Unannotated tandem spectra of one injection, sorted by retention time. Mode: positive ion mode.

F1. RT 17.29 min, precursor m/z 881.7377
strong (>30%): 597.3423 599.4122 625.4164
medium (5-30%): 340.2406 404.1158 577.3564 598.3735 600.4528 603.5785 623.3519 623.5140 625.6061 626.5007 797.3789 798.3915 798.7984 799.4512 800.0229 819.6790 834.8971 836.3286 863.6849

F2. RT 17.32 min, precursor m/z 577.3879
strong (>30%): 240.2090 311.1470 392.8030 406.1472 413.1779 446.4279 459.9905 493.1907 494.2354 495.0056 504.6789 529.1155 531.1242 531.2727 557.3035 559.2158 575.3149
medium (5-30%): 265.1243 339.2089 530.1780 534.9166 566.4277

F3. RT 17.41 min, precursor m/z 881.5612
strong (>30%): 311.0217 339.2014 495.0534 541.3658 577.6815 597.3517 598.4896 599.3822 601.3032 623.9286 796.5217 797.8666 799.8859 836.4284 838.2726 861.4622 863.8115 864.3356 878.1468
medium (5-30%): 600.3655 769.5865 832.8660

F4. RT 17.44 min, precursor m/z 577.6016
strong (>30%): 540.6174 559.1907 559.8348 572.7406 575.2540
medium (5-30%): 259.0514 297.1304 310.9267 324.3013 350.0836 376.0520 376.8968 442.8956 450.3022 493.5869 496.1158 558.8702
weak (<5%): 219.0000 495.1104

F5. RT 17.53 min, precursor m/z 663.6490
strong (>30%): 551.1968 607.2601
medium (5-30%): 495.1263 496.1309 552.0867 552.2795 565.4286 579.2784 607.7028
weak (<5%): 310.9591 361.0849 451.2425 553.7401 580.8674 586.8979 604.7084 608.2217 608.4059 625.9905 639.8340 643.3341 646.3339

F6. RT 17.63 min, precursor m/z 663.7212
strong (>30%): 551.2418 607.2294
medium (5-30%): 220.9908 334.8030 337.9905 373.9906 385.2724 432.0233 495.0851 496.1541 523.3342 552.2069 602.0530 608.3057
weak (<5%): 550.6483 552.5176 580.0267 582.0223 609.6006 621.3779 646.6777 647.1164

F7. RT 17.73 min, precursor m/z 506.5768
strong (>30%): 268.1775
medium (5-30%): 269.2066 341.0457 341.6785 342.0203 408.3258 423.0149 423.9003 426.6787 436.2720 448.2403 450.1786 474.8045 486.9917
weak (<5%): 226.8964 256.1473 266.1002 338.2090 382.2404 421.9590 424.9600 464.0259

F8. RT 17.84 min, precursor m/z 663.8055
strong (>30%): 551.1825 552.2296 607.2766
medium (5-30%): 233.9593 312.0530 333.9380 356.7096 486.0844 493.5863 495.0555 495.3231 496.1039 496.3209 551.8058 581.0697 608.1759 608.3639 647.1559
weak (<5%): 281.0531 574.3661 581.6160 648.3986

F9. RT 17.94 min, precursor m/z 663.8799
strong (>30%): 495.1100 551.1521 552.2344 607.2922
medium (5-30%): 333.8987 353.9602 380.0219 489.2420 496.0702 543.3339 550.2095 551.6793 580.1777 580.8765 581.0916 581.4952 583.9349 606.1954 608.2347 615.9595 635.2142 647.3641

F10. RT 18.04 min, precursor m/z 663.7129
strong (>30%): 495.0418 551.2180 607.3148 608.2605
medium (5-30%): 335.0533 336.0771 454.7333 495.2535 496.0123 496.1769 551.3803 552.2332 563.0974 563.4006 581.8693 598.4904 606.9125 616.1159 617.4279 640.4921 647.3604 648.1468

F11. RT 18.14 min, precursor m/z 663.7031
strong (>30%): 551.2781 552.1581 607.2996
medium (5-30%): 237.9592 317.0218 385.3786 420.8970 495.1809 496.1674 512.7407 574.2716 580.9445 602.2409 604.3654 607.6597 608.2776 608.5870 608.8093 647.3000 647.5225
weak (<5%): 331.9908 642.2092

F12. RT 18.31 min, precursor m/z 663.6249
strong (>30%): 551.1217 552.1495 607.3101
medium (5-30%): 288.9285 291.9904 330.0215 333.9257 335.9879 467.9591 495.0504 496.1223 497.4685 551.2841 552.4778 597.8360 608.2448 616.2719 661.2407
weak (<5%): 410.9285 550.4903 590.2574 648.3349

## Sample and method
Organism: Fungi
MS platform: amaZon X
Preparation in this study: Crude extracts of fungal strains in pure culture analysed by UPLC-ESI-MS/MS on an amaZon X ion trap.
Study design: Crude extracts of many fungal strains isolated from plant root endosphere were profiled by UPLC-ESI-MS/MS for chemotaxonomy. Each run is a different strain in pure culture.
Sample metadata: setting: root endosphere isolate; method: UPLC-ESI-MS/MS, amaZon X; material: crude extract of pure fungal culture
Title: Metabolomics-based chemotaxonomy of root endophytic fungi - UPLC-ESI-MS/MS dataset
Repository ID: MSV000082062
